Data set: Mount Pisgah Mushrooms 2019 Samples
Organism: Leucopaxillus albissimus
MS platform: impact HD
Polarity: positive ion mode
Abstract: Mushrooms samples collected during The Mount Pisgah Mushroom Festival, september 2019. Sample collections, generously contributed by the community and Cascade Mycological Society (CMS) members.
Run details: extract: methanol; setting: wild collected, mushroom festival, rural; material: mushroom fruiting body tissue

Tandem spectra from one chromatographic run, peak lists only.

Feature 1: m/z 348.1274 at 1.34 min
**Medium [5-20%]** 261.0527 / 217.0640 / 187.0758 / 184.0762 / 145.0568 / 127.0061 / 124.9891
**Strong [20-50%]** 304.1343 / 183.0715 / 125.9987 / 119.0222 / 91.0241
**Very strong [above 50% of base peak]** 245.0578 / 185.0773

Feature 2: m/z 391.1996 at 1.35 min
**Weak [below 5%]** 248.1337 / 140.0436
**Medium [5-20%]** 373.1850 / 356.1788 / 308.1591 / 231.1236 / 196.1158 / 194.0967 / 164.0837 / 150.0691
**Strong [20-50%]** 355.1765 / 307.1529 / 212.1082
**Very strong [above 50% of base peak]** 230.1214

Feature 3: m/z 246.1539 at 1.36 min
**Weak [below 5%]** 201.0804 / 149.0747 / 145.0520 / 118.0376 / 111.9963 / 103.0483 / 101.0296 / 84.0489 / 83.0199
**Medium [5-20%]** 246.1540 / 187.0757 / 144.0774 / 86.0010
**Very strong [above 50% of base peak]** 84.9977

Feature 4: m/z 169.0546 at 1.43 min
**Weak [below 5%]** 149.9914 / 142.0425 / 134.9168 / 101.0142
**Medium [5-20%]** 146.0367 / 129.0239 / 84.9294
**Strong [20-50%]** 128.0238
**Very strong [above 50% of base peak]** 169.0545

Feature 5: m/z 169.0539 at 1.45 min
**Weak [below 5%]** 121.0527 / 115.0329 / 101.0107
**Medium [5-20%]** 146.0351 / 129.0235 / 84.9292
**Strong [20-50%]** 128.0236
**Very strong [above 50% of base peak]** 169.0544

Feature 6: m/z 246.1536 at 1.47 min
**Weak [below 5%]** 85.9988
**Medium [5-20%]** 246.1551 / 187.0777 / 186.0006 / 179.9736 / 168.9897 / 161.9646 / 144.0795 / 131.9618 / 125.9969 / 83.0193
**Strong [20-50%]** 167.9872 / 149.9745
**Very strong [above 50% of base peak]** 84.9977

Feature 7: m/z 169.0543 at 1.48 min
**Weak [below 5%]** 148.9961 / 147.0382 / 146.0378 / 142.0375 / 129.0258 / 127.9947 / 115.0288 / 105.0166 / 102.9425 / 84.9306
**Strong [20-50%]** 128.0235
**Very strong [above 50% of base peak]** 169.0545

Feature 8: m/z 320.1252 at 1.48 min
**Medium [5-20%]** 307.0999 / 279.1018 / 266.1550 / 248.1009 / 224.1001 / 213.1107 / 210.0862 / 186.0810 / 127.0064
**Strong [20-50%]** 184.0522 / 144.0570 / 125.9974
**Very strong [above 50% of base peak]** 276.1309 / 185.0768

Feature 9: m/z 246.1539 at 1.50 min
**Weak [below 5%]** 197.9863 / 183.0744 / 168.9911 / 154.9754 / 86.0030
**Medium [5-20%]** 246.1549 / 187.0768 / 186.0003 / 179.9752 / 167.9873 / 144.0797
**Strong [20-50%]** 149.9747 / 131.9628
**Very strong [above 50% of base peak]** 84.9978

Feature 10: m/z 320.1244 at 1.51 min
**Medium [5-20%]** 307.0998 / 279.1022 / 238.0876 / 224.1059 / 184.0655 / 86.0655
**Strong [20-50%]** 276.1302 / 210.0892 / 186.0820 / 144.0566 / 127.0060 / 125.9988 / 124.9894
**Very strong [above 50% of base peak]** 185.0773

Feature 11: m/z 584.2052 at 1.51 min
**Medium [5-20%]** 566.1940 / 454.1350 / 437.1467 / 436.1263 / 379.1023 / 327.0872 / 326.0949 / 293.0839 / 181.0210 / 177.0111 / 149.0491
**Strong [20-50%]** 231.0275 / 147.0353
**Very strong [above 50% of base peak]** 325.0893

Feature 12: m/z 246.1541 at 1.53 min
**Weak [below 5%]** 186.0024 / 165.9869 / 129.0527 / 127.0113 / 125.9983 / 103.0472
**Medium [5-20%]** 246.1541 / 187.0745 / 167.9887 / 149.9754 / 144.0776 / 131.9634 / 86.0007
**Very strong [above 50% of base peak]** 84.9979

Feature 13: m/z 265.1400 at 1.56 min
**Weak [below 5%]** 231.9978 / 177.9605 / 130.9750 / 121.0573 / 91.0247
**Medium [5-20%]** 213.9849 / 201.9939 / 195.9739 / 183.9833 / 165.9701 / 147.9596 / 136.0378 / 103.0250
**Very strong [above 50% of base peak]** 120.0536

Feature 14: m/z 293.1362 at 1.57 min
**Weak [below 5%]** 183.9867 / 154.1128 / 127.0073 / 117.0443 / 95.0277
**Medium [5-20%]** 246.0938 / 185.0854 / 177.0086 / 165.9904 / 156.0569 / 149.0485 / 145.0602 / 143.0480
**Very strong [above 50% of base peak]** 144.0568

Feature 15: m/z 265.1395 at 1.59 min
**Weak [below 5%]** 231.9955 / 195.9715 / 177.9624 / 127.0043 / 93.0382
**Medium [5-20%]** 201.9971 / 183.9832 / 165.9717 / 147.9583 / 136.0351 / 121.0565 / 104.0264 / 103.0255
**Very strong [above 50% of base peak]** 120.0543

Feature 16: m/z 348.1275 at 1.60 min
**Medium [5-20%]** 263.0654 / 261.0559 / 246.0588 / 186.0770 / 184.0781 / 141.9955 / 91.0235
**Strong [20-50%]** 304.1334 / 183.0707 / 127.0055 / 125.9972 / 119.0228
**Very strong [above 50% of base peak]** 245.0584 / 185.0783

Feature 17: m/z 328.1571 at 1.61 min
**Weak [below 5%]** 241.0869 / 227.0842 / 186.0781 / 152.9857 / 129.0030
**Medium [5-20%]** 226.0907 / 197.0905 / 124.9892
**Strong [20-50%]** 284.1665 / 185.0769 / 163.0999 / 125.9989
**Very strong [above 50% of base peak]** 225.0882 / 127.0070

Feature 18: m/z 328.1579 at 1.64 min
**Medium [5-20%]** 241.0837 / 229.1366 / 226.0908 / 184.0681 / 164.1064 / 128.0086 / 107.0315
**Strong [20-50%]** 284.1642 / 197.0908 / 185.0764 / 163.1004 / 125.9981
**Very strong [above 50% of base peak]** 225.0880 / 127.0067

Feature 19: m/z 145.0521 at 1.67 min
**Weak [below 5%]** 130.0203 / 127.0179 / 119.0222 / 117.0312 / 105.0164 / 102.0160 / 101.0099 / 91.0241 / 77.0078 / 74.9907
**Strong [20-50%]** 145.0515 / 129.0255
**Very strong [above 50% of base peak]** 128.0236

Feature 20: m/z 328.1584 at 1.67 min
**Weak [below 5%]** 164.1012 / 128.0123
**Medium [5-20%]** 285.1686 / 241.0841 / 226.0899 / 197.0885 / 125.9980 / 124.9901 / 95.0312
**Strong [20-50%]** 284.1636 / 185.0771 / 163.1008
**Very strong [above 50% of base peak]** 225.0880 / 127.0063

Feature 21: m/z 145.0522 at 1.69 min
**Weak [below 5%]** 143.0470 / 130.0174 / 127.0163 / 119.0230 / 105.0162 / 102.0157 / 101.0098 / 95.0210 / 91.0240 / 77.0077 / 74.9908
**Strong [20-50%]** 145.0518 / 129.0204
**Very strong [above 50% of base peak]** 128.0236

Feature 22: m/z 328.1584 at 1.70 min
**Medium [5-20%]** 229.0816 / 226.0910 / 164.1018 / 154.0327 / 145.0517 / 95.0287
**Strong [20-50%]** 284.1636 / 229.1376 / 197.0915 / 185.0765 / 163.1020 / 125.9998
**Very strong [above 50% of base peak]** 225.0873 / 127.0063

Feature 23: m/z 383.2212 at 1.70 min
**Medium [5-20%]** 340.1932 / 268.1566 / 240.1534 / 215.1206 / 197.1069 / 170.0765 / 127.0088 / 116.0432 / 95.0320 / 70.0325
**Strong [20-50%]** 281.1189 / 169.1124
**Very strong [above 50% of base peak]** 169.0748 / 141.0780

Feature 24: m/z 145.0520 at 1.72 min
**Weak [below 5%]** 143.0469 / 130.0169 / 127.0157 / 119.0232 / 105.0170 / 102.0068 / 91.0246 / 77.0072 / 74.9904
**Medium [5-20%]** 101.0102
**Strong [20-50%]** 145.0512 / 129.0220
**Very strong [above 50% of base peak]** 128.0239

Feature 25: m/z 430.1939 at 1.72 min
**Weak [below 5%]** 329.1303 / 325.1105 / 263.1076 / 124.9932
**Medium [5-20%]** 387.2110 / 368.1903 / 343.1257 / 328.1279 / 291.1015 / 127.0059
**Strong [20-50%]** 386.2004 / 310.1182
**Very strong [above 50% of base peak]** 327.1258 / 309.1137

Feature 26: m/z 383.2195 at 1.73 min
**Medium [5-20%]** 309.1117 / 268.1457 / 215.1193 / 197.1110 / 142.0819 / 140.0442 / 130.0389 / 127.0068 / 116.0442 / 70.0329
**Strong [20-50%]** 281.1221 / 169.1127
**Very strong [above 50% of base peak]** 169.0750 / 141.0783

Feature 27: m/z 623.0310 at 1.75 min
**Weak [below 5%]** 269.9215
**Medium [5-20%]** 541.0033 / 475.9887 / 457.9768 / 455.9823 / 415.9641 / 413.9682 / 393.9626 / 351.9502 / 331.9437
**Strong [20-50%]** 558.0145 / 477.9857
**Very strong [above 50% of base peak]** 623.0322 / 540.0031

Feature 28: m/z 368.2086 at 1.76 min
**Weak [below 5%]** 325.2181 / 281.1369 / 239.0802 / 221.1475 / 206.0485 / 179.0525
**Medium [5-20%]** 324.2173 / 267.1549 / 266.1421 / 247.1272 / 95.0309
**Strong [20-50%]** 238.0765 / 178.0516
**Very strong [above 50% of base peak]** 265.1400

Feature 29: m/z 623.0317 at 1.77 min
**Weak [below 5%]** 457.9763 / 269.9222
**Medium [5-20%]** 541.0058 / 475.9868 / 455.9805 / 415.9660 / 413.9706 / 393.9622 / 351.9485 / 331.9411
**Strong [20-50%]** 558.0151 / 477.9850
**Very strong [above 50% of base peak]** 623.0302 / 540.0031

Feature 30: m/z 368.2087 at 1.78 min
**Weak [below 5%]** 267.1535 / 161.0237 / 135.0046 / 99.0511
**Medium [5-20%]** 324.2161 / 281.1343 / 266.1420 / 247.1272 / 206.0472 / 179.0517 / 95.0312
**Very strong [above 50% of base peak]** 265.1397 / 238.0768 / 178.0509

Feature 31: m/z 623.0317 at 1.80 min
**Weak [below 5%]** 457.9797
**Medium [5-20%]** 541.0084 / 475.9898 / 455.9820 / 415.9679 / 413.9705 / 393.9623 / 351.9501 / 331.9423 / 289.9308
**Strong [20-50%]** 558.0139 / 477.9845
**Very strong [above 50% of base peak]** 623.0316 / 540.0031

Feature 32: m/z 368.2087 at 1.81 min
**Weak [below 5%]** 281.1365 / 248.1302 / 247.1302 / 239.0801 / 221.1494 / 135.0050
**Medium [5-20%]** 324.2152 / 266.1422 / 206.0483 / 179.0518 / 95.0314
**Strong [20-50%]** 265.1399 / 238.0771
**Very strong [above 50% of base peak]** 178.0513

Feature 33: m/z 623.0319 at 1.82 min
**Medium [5-20%]** 541.0040 / 457.9825 / 455.9826 / 415.9660 / 413.9707 / 351.9489 / 331.9436 / 289.9316
**Strong [20-50%]** 558.0159 / 477.9854 / 475.9899 / 393.9621
**Very strong [above 50% of base peak]** 623.0325 / 540.0034

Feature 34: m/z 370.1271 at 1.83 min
**Weak [below 5%]** 324.2160 / 281.1369 / 267.1547 / 266.1434 / 247.1266 / 239.0764 / 180.0545 / 161.0219 / 95.0309
**Medium [5-20%]** 206.0475 / 179.0546
**Strong [20-50%]** 265.1395 / 238.0766
**Very strong [above 50% of base peak]** 178.0511

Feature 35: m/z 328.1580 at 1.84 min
**Medium [5-20%]** 241.0859 / 229.0773 / 227.0822 / 226.0922 / 183.0690 / 164.1041 / 95.0312
**Strong [20-50%]** 284.1669 / 197.0919 / 163.0999 / 125.9985
**Very strong [above 50% of base peak]** 225.0885 / 185.0772 / 127.0061

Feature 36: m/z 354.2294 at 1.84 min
**Weak [below 5%]** 311.2423 / 267.1578 / 208.1367 / 186.0825 / 167.0616 / 139.0862 / 133.0493 / 96.0331 / 86.0644
**Medium [5-20%]** 252.1640 / 207.1316
**Strong [20-50%]** 310.2363 / 95.0311
**Very strong [above 50% of base peak]** 251.1604

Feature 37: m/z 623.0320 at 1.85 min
**Medium [5-20%]** 541.0051 / 475.9903 / 457.9774 / 455.9820 / 415.9642 / 413.9679 / 393.9629 / 351.9485 / 331.9429 / 289.9303
**Strong [20-50%]** 558.0131 / 477.9833
**Very strong [above 50% of base peak]** 623.0315 / 540.0029

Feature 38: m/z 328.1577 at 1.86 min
**Medium [5-20%]** 241.0834 / 226.0894 / 197.0927 / 186.0807 / 180.0612 / 128.0105 / 107.0314 / 99.9947
**Strong [20-50%]** 284.1662 / 185.0780 / 163.1004 / 125.9988
**Very strong [above 50% of base peak]** 225.0879 / 127.0062

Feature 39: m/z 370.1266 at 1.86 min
**Weak [below 5%]** 267.1628 / 266.1414 / 166.0632 / 161.0240 / 129.0783 / 127.0073 / 95.0296
**Medium [5-20%]** 324.2152 / 239.0797 / 206.0477 / 179.0566
**Strong [20-50%]** 265.1394 / 238.0756
**Very strong [above 50% of base peak]** 178.0513

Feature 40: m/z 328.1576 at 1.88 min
**Medium [5-20%]** 241.0881 / 229.0824 / 227.0844 / 186.0811 / 110.0427 / 95.0297
**Strong [20-50%]** 284.1652 / 226.0910 / 197.0901 / 185.0793 / 163.1000 / 125.9989
**Very strong [above 50% of base peak]** 225.0874 / 127.0061

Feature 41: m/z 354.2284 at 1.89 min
**Weak [below 5%]** 311.2395 / 267.1552 / 167.0599 / 139.0862 / 127.0045 / 124.0503 / 105.0065
**Medium [5-20%]** 354.2299 / 252.1634 / 207.1312 / 133.0498
**Strong [20-50%]** 310.2356 / 95.0302
**Very strong [above 50% of base peak]** 251.1599

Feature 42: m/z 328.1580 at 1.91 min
**Medium [5-20%]** 284.1654 / 267.1244 / 241.0831 / 226.0920 / 183.0706 / 145.0537 / 110.0455
**Strong [20-50%]** 280.1506 / 197.0904 / 185.0795 / 163.1006 / 125.9987
**Very strong [above 50% of base peak]** 225.0876 / 127.0069

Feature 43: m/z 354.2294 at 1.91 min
**Weak [below 5%]** 267.1571 / 233.1469 / 231.0841 / 186.0848 / 178.0506 / 136.0607 / 127.0058
**Medium [5-20%]** 354.2296 / 311.2396 / 252.1593 / 207.1318
**Strong [20-50%]** 310.2376 / 95.0310
**Very strong [above 50% of base peak]** 251.1598

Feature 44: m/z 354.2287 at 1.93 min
**Weak [below 5%]** 311.2394 / 267.1602 / 191.1307 / 185.0759 / 178.0550 / 167.0608 / 121.0765
**Medium [5-20%]** 354.2299 / 252.1631 / 207.1308 / 139.0868
**Strong [20-50%]** 310.2357 / 95.0310
**Very strong [above 50% of base peak]** 251.1598

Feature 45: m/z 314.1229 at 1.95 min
**Medium [5-20%]** 277.0884 / 267.0984 / 249.0871 / 230.0790 / 181.0219 / 170.0522
**Strong [20-50%]** 295.0982 / 279.1027 / 240.0997 / 229.0696 / 186.0847 / 125.9991
**Very strong [above 50% of base peak]** 185.0774 / 127.0064

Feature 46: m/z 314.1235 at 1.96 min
**Medium [5-20%]** 284.0887 / 277.0851 / 267.1013 / 240.0959 / 230.0765 / 181.0235 / 170.0529
**Strong [20-50%]** 295.0962 / 279.1032 / 229.0706 / 186.0837 / 127.0056 / 125.9984
**Very strong [above 50% of base peak]** 185.0773

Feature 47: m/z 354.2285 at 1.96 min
**Weak [below 5%]** 267.1529 / 241.1387 / 238.0758 / 182.0721 / 167.0576 / 127.0071
**Medium [5-20%]** 354.2302 / 252.1628 / 207.1318 / 178.0521 / 136.0617
**Strong [20-50%]** 310.2370 / 95.0310
**Very strong [above 50% of base peak]** 251.1598

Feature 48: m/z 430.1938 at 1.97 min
**Medium [5-20%]** 387.2054 / 368.1922 / 353.1052 / 329.1276 / 310.1159 / 228.0993 / 187.0361 / 185.0792 / 169.0211 / 127.0072
**Strong [20-50%]** 386.2031 / 328.1283
**Very strong [above 50% of base peak]** 327.1264 / 309.1147

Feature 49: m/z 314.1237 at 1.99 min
**Medium [5-20%]** 277.0851 / 249.0908 / 240.1008 / 230.0810 / 181.0243
**Strong [20-50%]** 295.0980 / 279.1022 / 267.1024 / 229.0707 / 186.0842 / 170.0527 / 125.9981
**Very strong [above 50% of base peak]** 185.0775 / 127.0060

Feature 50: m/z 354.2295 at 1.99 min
**Weak [below 5%]** 311.2422 / 241.1387 / 238.0787 / 139.0868 / 136.0608
**Medium [5-20%]** 354.2268 / 252.1631 / 207.1316 / 182.0707 / 178.0550 / 133.0520
**Strong [20-50%]** 310.2359 / 95.0311
**Very strong [above 50% of base peak]** 251.1589

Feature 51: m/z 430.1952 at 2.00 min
**Medium [5-20%]** 368.1937 / 353.1033 / 343.1251 / 310.1198 / 228.0957
**Strong [20-50%]** 387.2006 / 329.1287 / 328.1297 / 291.1045 / 169.0208 / 127.0053
**Very strong [above 50% of base peak]** 386.2000 / 327.1261 / 309.1141

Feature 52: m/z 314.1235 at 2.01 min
**Medium [5-20%]** 296.1667 / 267.1041 / 249.0895 / 240.0990 / 187.0710 / 181.0216 / 170.0544
**Strong [20-50%]** 295.0976 / 279.1012 / 229.0694 / 186.0842 / 125.9980
**Very strong [above 50% of base peak]** 185.0776 / 127.0059

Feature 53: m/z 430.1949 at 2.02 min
**Medium [5-20%]** 387.2083 / 368.1962 / 353.1060 / 335.0953 / 310.1158 / 291.0992 / 228.1001 / 185.0793 / 169.0199
**Strong [20-50%]** 328.1301 / 127.0067
**Very strong [above 50% of base peak]** 386.2014 / 327.1263 / 309.1149

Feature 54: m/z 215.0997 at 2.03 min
**Weak [below 5%]** 191.0439 / 185.0782
**Medium [5-20%]** 215.1012 / 186.0843 / 172.0736 / 169.0254 / 144.0567 / 128.0226 / 127.0064 / 124.9894 / 84.9305
**Strong [20-50%]** 157.0524 / 145.0508
**Very strong [above 50% of base peak]** 171.0702

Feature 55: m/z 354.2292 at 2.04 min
**Weak [below 5%]** 241.1363 / 233.1455 / 178.0504 / 145.0511 / 133.0498 / 96.0330
**Medium [5-20%]** 354.2290 / 267.1567 / 252.1633 / 207.1298 / 139.0875
**Strong [20-50%]** 310.2373 / 95.0311
**Very strong [above 50% of base peak]** 251.1592

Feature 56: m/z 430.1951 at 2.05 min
**Medium [5-20%]** 387.2034 / 371.1189 / 368.1909 / 328.1266 / 310.1175 / 291.1024 / 228.0996 / 187.0329 / 185.0787 / 127.0090
**Strong [20-50%]** 169.0204
**Very strong [above 50% of base peak]** 386.2013 / 327.1264 / 309.1156

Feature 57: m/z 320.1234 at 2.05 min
**Medium [5-20%]** 307.0960 / 289.0819 / 279.1033 / 247.1299 / 238.0827 / 224.1064 / 210.0868 / 184.0709 / 127.0068 / 124.9913
**Strong [20-50%]** 276.1306 / 186.0815 / 125.9993
**Very strong [above 50% of base peak]** 185.0771

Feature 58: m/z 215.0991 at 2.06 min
**Weak [below 5%]** 197.0873 / 191.0415 / 189.0234 / 186.0836 / 185.0730 / 169.0198 / 165.0265
**Medium [5-20%]** 215.0987 / 172.0717 / 151.0071 / 127.0066
**Strong [20-50%]** 157.0537 / 145.0521
**Very strong [above 50% of base peak]** 171.0703

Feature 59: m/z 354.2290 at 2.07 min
**Weak [below 5%]** 354.2298 / 311.2396 / 267.1550 / 241.1378 / 233.1453 / 209.1468 / 205.1530 / 139.0880 / 95.0561
**Medium [5-20%]** 310.2371 / 252.1628 / 207.1309
**Strong [20-50%]** 95.0311
**Very strong [above 50% of base peak]** 251.1594

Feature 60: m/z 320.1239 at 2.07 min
**Medium [5-20%]** 320.1241 / 307.0992 / 279.1057 / 247.1260 / 237.1455 / 210.0874 / 184.0692 / 124.9902
**Strong [20-50%]** 276.1308 / 265.1412 / 186.0842 / 127.0065 / 125.9984
**Very strong [above 50% of base peak]** 185.0771

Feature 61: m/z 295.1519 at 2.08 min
**Weak [below 5%]** 244.1805 / 174.0715 / 146.0824 / 129.0743 / 120.0287 / 109.0713 / 103.0091 / 95.0197 / 81.0395
**Medium [5-20%]** 137.0542 / 91.0236
**Strong [20-50%]** 119.0233
**Very strong [above 50% of base peak]** 136.0506

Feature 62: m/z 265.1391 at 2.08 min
**Weak [below 5%]** 185.0768 / 167.0041 / 136.0372 / 125.0806 / 105.0430 / 104.0791 / 70.0328
**Medium [5-20%]** 166.0643 / 121.0595 / 116.0438 / 105.0157 / 103.0256 / 72.0490
**Very strong [above 50% of base peak]** 120.0544

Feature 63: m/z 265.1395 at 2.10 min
**Weak [below 5%]** 134.9201 / 125.9997 / 121.0561 / 117.0473 / 104.0284 / 95.0218 / 93.0386
**Medium [5-20%]** 166.0639 / 136.0366 / 103.0264 / 70.0330
**Strong [20-50%]** 116.0420 / 72.0493
**Very strong [above 50% of base peak]** 120.0543

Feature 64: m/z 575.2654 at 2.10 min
**Medium [5-20%]** 386.1857 / 358.1845 / 256.0852 / 228.1188 / 215.1185 / 197.1097 / 173.0327 / 144.0417
**Strong [20-50%]** 273.0933 / 190.0605 / 126.0289 / 102.0274 / 86.0651
**Very strong [above 50% of base peak]** 255.0809

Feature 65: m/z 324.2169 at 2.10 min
**Medium [5-20%]** 248.1269 / 221.1494 / 211.1263 / 203.1288 / 190.0858 / 185.0751 / 149.0428 / 127.0891 / 95.0304
**Strong [20-50%]** 237.1422 / 219.1306 / 121.0127
**Very strong [above 50% of base peak]** 265.1391 / 247.1273

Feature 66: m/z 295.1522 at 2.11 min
**Weak [below 5%]** 151.0859 / 134.0816 / 130.9774 / 120.0259 / 109.0337 / 107.0585 / 105.0415 / 86.0659 / 67.0227
**Medium [5-20%]** 137.0562 / 126.0007 / 119.0227 / 91.0245
**Very strong [above 50% of base peak]** 136.0508

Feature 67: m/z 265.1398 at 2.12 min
**Weak [below 5%]** 244.0353 / 172.0580 / 166.0632 / 146.0393 / 144.9646 / 136.0368 / 122.0643 / 93.0435 / 84.0502
**Medium [5-20%]** 121.0572 / 103.0278 / 70.0334
**Strong [20-50%]** 116.0431
**Very strong [above 50% of base peak]** 120.0546

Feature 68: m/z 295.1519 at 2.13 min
**Weak [below 5%]** 158.9050 / 156.0556 / 110.9468 / 110.0456 / 103.0255
**Medium [5-20%]** 137.0551 / 127.0066 / 119.0221 / 95.0309 / 95.0203 / 93.0377 / 91.0239 / 84.0506
**Very strong [above 50% of base peak]** 136.0513

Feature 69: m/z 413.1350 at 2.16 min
**Weak [below 5%]** 337.1908 / 282.0911 / 201.1063 / 169.1093 / 140.0464 / 137.0380 / 129.0762 / 120.0401 / 119.0091 / 116.0437
**Medium [5-20%]** 163.0200
**Strong [20-50%]** 281.0848
**Very strong [above 50% of base peak]** 162.0178 / 136.0369

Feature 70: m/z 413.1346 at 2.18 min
**Weak [below 5%]** 337.1910 / 309.1649 / 184.0525 / 163.0205 / 127.0053 / 120.0399 / 119.0074 / 102.0261 / 86.0646
**Medium [5-20%]** 282.0856 / 137.0385
**Strong [20-50%]** 281.0864
**Very strong [above 50% of base peak]** 162.0185 / 136.0368

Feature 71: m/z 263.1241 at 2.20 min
**Weak [below 5%]** 160.0547 / 136.0508 / 129.0744 / 110.0429 / 105.0060 / 91.0254 / 86.0641 / 84.0501
**Medium [5-20%]** 121.0583 / 116.0430 / 103.0260 / 84.9983 / 70.0322
**Very strong [above 50% of base peak]** 120.0542

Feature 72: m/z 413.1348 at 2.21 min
**Weak [below 5%]** 187.0860 / 186.0836 / 140.0448 / 129.0780 / 127.0080 / 120.0368 / 95.0308 / 84.0127
**Medium [5-20%]** 163.0213 / 137.0417 / 116.0438
**Strong [20-50%]** 281.0844
**Very strong [above 50% of base peak]** 162.0186 / 136.0367

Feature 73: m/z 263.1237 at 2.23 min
**Weak [below 5%]** 160.0568 / 136.0505 / 129.0762 / 121.0566 / 119.0294 / 104.0282 / 93.0417 / 91.0237 / 70.0327
**Medium [5-20%]** 116.0430 / 103.0260 / 84.9975 / 84.0509
**Very strong [above 50% of base peak]** 120.0541

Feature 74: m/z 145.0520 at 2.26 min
**Weak [below 5%]** 130.0158 / 119.0226 / 117.0315 / 115.0300 / 105.0167 / 103.0259 / 91.0254 / 77.0082 / 74.9903
**Medium [5-20%]** 143.0485 / 101.0100
**Strong [20-50%]** 145.0519 / 129.0223
**Very strong [above 50% of base peak]** 128.0237

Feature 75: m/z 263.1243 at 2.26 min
**Weak [below 5%]** 160.0540 / 132.0564 / 95.0587 / 93.0394 / 86.0668 / 84.0515 / 70.0340
**Medium [5-20%]** 121.0576 / 103.0255
**Strong [20-50%]** 116.0435
**Very strong [above 50% of base peak]** 120.0542

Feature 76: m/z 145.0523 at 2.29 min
**Weak [below 5%]** 130.0161 / 117.0310 / 116.0323 / 115.0265 / 105.0151 / 103.0240 / 95.0187 / 91.0247 / 77.0068
**Medium [5-20%]** 143.0484 / 101.0096
**Strong [20-50%]** 145.0519 / 129.0228
**Very strong [above 50% of base peak]** 128.0234

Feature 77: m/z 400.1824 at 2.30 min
**Weak [below 5%]** 299.1123 / 280.1055 / 124.9906
**Medium [5-20%]** 357.1938 / 298.1168 / 266.0714 / 251.1035 / 145.0187 / 125.9987
**Strong [20-50%]** 279.1018 / 185.0775 / 127.0066
**Very strong [above 50% of base peak]** 356.1900 / 297.1137

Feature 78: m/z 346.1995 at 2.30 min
**Weak [below 5%]** 287.1818 / 186.1028 / 185.0770 / 156.0769 / 129.0760 / 97.9931 / 86.0667 / 84.0512
**Medium [5-20%]** 346.2008 / 273.1613 / 260.1302 / 201.1055
**Very strong [above 50% of base peak]** 272.1583 / 259.1261

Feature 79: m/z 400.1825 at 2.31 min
**Weak [below 5%]** 299.1114 / 266.0732 / 251.1060 / 124.9900
**Medium [5-20%]** 357.1931 / 298.1174 / 280.1074 / 145.0188 / 125.9985
**Strong [20-50%]** 279.1019 / 185.0776 / 127.0066
**Very strong [above 50% of base peak]** 356.1898 / 297.1132

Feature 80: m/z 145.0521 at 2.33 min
**Weak [below 5%]** 130.0183 / 121.9933 / 119.0229 / 105.0145 / 101.0102 / 91.0241 / 77.0054
**Medium [5-20%]** 143.0487 / 129.0223
**Strong [20-50%]** 145.0515
**Very strong [above 50% of base peak]** 128.0236

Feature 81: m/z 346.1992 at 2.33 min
**Weak [below 5%]** 145.0499 / 116.0417 / 110.0444
**Medium [5-20%]** 288.1582 / 273.1638 / 260.1272 / 201.1034 / 186.0847 / 185.0767 / 184.0530 / 86.0659 / 84.0504
**Very strong [above 50% of base peak]** 272.1586 / 259.1256

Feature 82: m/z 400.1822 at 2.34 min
**Weak [below 5%]** 358.1912 / 313.1087 / 299.1179 / 280.1035 / 128.0089
**Medium [5-20%]** 357.1940 / 298.1168 / 145.0189 / 125.9984
**Strong [20-50%]** 279.1023 / 185.0776 / 127.0066
**Very strong [above 50% of base peak]** 356.1898 / 297.1138

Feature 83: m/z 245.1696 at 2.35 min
**Medium [5-20%]** 210.0362 / 182.0384 / 173.0595 / 157.0516 / 146.0365 / 128.0235 / 84.9988 / 84.0495 / 69.0374
**Strong [20-50%]** 213.0829 / 154.0412 / 130.0398
**Very strong [above 50% of base peak]** 172.0540 / 86.0662

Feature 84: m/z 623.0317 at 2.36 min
**Weak [below 5%]** 289.9317
**Medium [5-20%]** 541.0055 / 475.9887 / 457.9767 / 455.9814 / 415.9630 / 413.9691 / 393.9616 / 351.9499 / 331.9414
**Strong [20-50%]** 558.0144 / 477.9835
**Very strong [above 50% of base peak]** 623.0316 / 540.0032

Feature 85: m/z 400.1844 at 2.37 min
**Medium [5-20%]** 357.1923 / 299.1126 / 298.1178 / 280.1039 / 145.0182 / 129.0764 / 125.9982 / 116.0438 / 84.0497
**Strong [20-50%]** 356.1904 / 279.1024 / 185.0771 / 127.0062
**Very strong [above 50% of base peak]** 297.1138

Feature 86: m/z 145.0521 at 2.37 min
**Weak [below 5%]** 130.0144 / 119.0211 / 115.0284 / 105.0176 / 102.0042 / 101.0105 / 95.0214 / 74.9909
**Strong [20-50%]** 145.0522 / 129.0216
**Very strong [above 50% of base peak]** 128.0235

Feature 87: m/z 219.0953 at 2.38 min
**Weak [below 5%]** 177.0807 / 133.0594 / 131.0410 / 118.0393
**Medium [5-20%]** 161.0558 / 130.0387 / 127.0060 / 117.0301 / 115.0264
**Strong [20-50%]** 159.0686 / 142.0410 / 132.0554 / 132.0191
**Very strong [above 50% of base peak]** 160.0529

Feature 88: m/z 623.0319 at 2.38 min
**Medium [5-20%]** 541.0061 / 475.9875 / 457.9783 / 455.9812 / 415.9642 / 413.9702 / 353.9450 / 351.9518 / 331.9438
**Strong [20-50%]** 558.0143 / 477.9842 / 393.9633
**Very strong [above 50% of base peak]** 623.0315 / 540.0031

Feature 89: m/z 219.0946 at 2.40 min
**Weak [below 5%]** 177.0810 / 143.0433 / 133.0583 / 131.0378
**Medium [5-20%]** 161.0553 / 130.0392 / 118.0383 / 117.0302 / 115.0266
**Strong [20-50%]** 159.0690 / 142.0406 / 132.0557 / 132.0192
**Very strong [above 50% of base peak]** 160.0528

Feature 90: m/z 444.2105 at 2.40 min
**Medium [5-20%]** 367.1252 / 343.1527 / 339.1256 / 323.1293 / 310.1171 / 291.1033 / 187.0872 / 185.0770 / 127.0071
**Strong [20-50%]** 400.2186 / 342.1462 / 141.0232
**Very strong [above 50% of base peak]** 341.1426 / 309.1148

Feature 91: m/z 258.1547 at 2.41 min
**Medium [5-20%]** 258.1533 / 215.0982 / 186.0879 / 185.0815 / 158.0611 / 145.0505 / 144.0763 / 127.0069 / 115.0531 / 112.0606 / 97.0368 / 95.0324 / 86.0660
**Very strong [above 50% of base peak]** 84.9977
